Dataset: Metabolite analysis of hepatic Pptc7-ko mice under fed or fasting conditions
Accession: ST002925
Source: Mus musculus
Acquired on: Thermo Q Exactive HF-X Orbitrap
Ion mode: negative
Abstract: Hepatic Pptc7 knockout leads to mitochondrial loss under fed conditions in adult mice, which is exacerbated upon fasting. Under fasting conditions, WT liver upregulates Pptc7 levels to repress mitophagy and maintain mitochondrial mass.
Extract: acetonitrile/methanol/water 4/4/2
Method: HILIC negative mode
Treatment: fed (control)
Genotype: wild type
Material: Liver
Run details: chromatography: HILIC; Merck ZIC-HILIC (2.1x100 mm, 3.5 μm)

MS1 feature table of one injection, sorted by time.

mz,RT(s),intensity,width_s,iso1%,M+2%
558.0641,615,1.0e6,5,23,-
320.0733,615,3.5e6,4,12,-
254.0151,615,2.7e6,22,-,-
375.9496,615,1.5e6,6,18,13
292.9456,615,1.3e6,7,-,-
424.5790,615,1.0e6,3,41,-
233.9781,615,4.7e5,10,-,-
208.9844,616,1.8e6,5,-,-
370.8685,616,1.6e6,6,-,-
453.9270,616,5.5e5,5,25,-
127.0002,616,4.9e5,28,-,-
280.0283,616,1.0e6,11,-,-
143.9905,616,5.6e5,22,-,-
193.0347,617,3.9e6,9,7,-
370.0688,617,5.3e5,5,-,-
349.0905,618,1.4e6,5,8,-
356.0589,618,1.1e6,4,10,12
261.0072,618,1.1e6,6,-,-
306.0762,618,1.0e6,8,13,-
114.9353,618,7.9e5,24,-,-
245.1139,619,1.2e6,5,10,-
99.0441,619,1.2e6,5,-,-
287.1247,619,8.8e5,4,14,-
159.0290,619,4.2e6,4,7,-
133.0132,619,2.2e6,9,-,-
686.0993,619,2.1e6,3,21,7
331.5549,619,1.9e6,3,23,-
265.0827,619,1.8e6,3,13,-
135.9700,619,9.9e5,31,-,-
173.0923,619,9.8e5,5,-,-
115.0390,619,9.5e5,6,-,-
308.0808,619,9.3e5,4,-,-
200.0532,619,8.0e5,4,-,-
381.0130,619,5.8e5,4,-,-
299.0244,619,5.3e5,6,-,-
417.5711,620,3.0e6,4,35,-
267.0720,620,2.5e6,5,10,-
325.0774,620,2.0e6,5,13,-
74.0237,620,2.0e6,5,-,-
136.0064,620,1.8e6,5,-,-
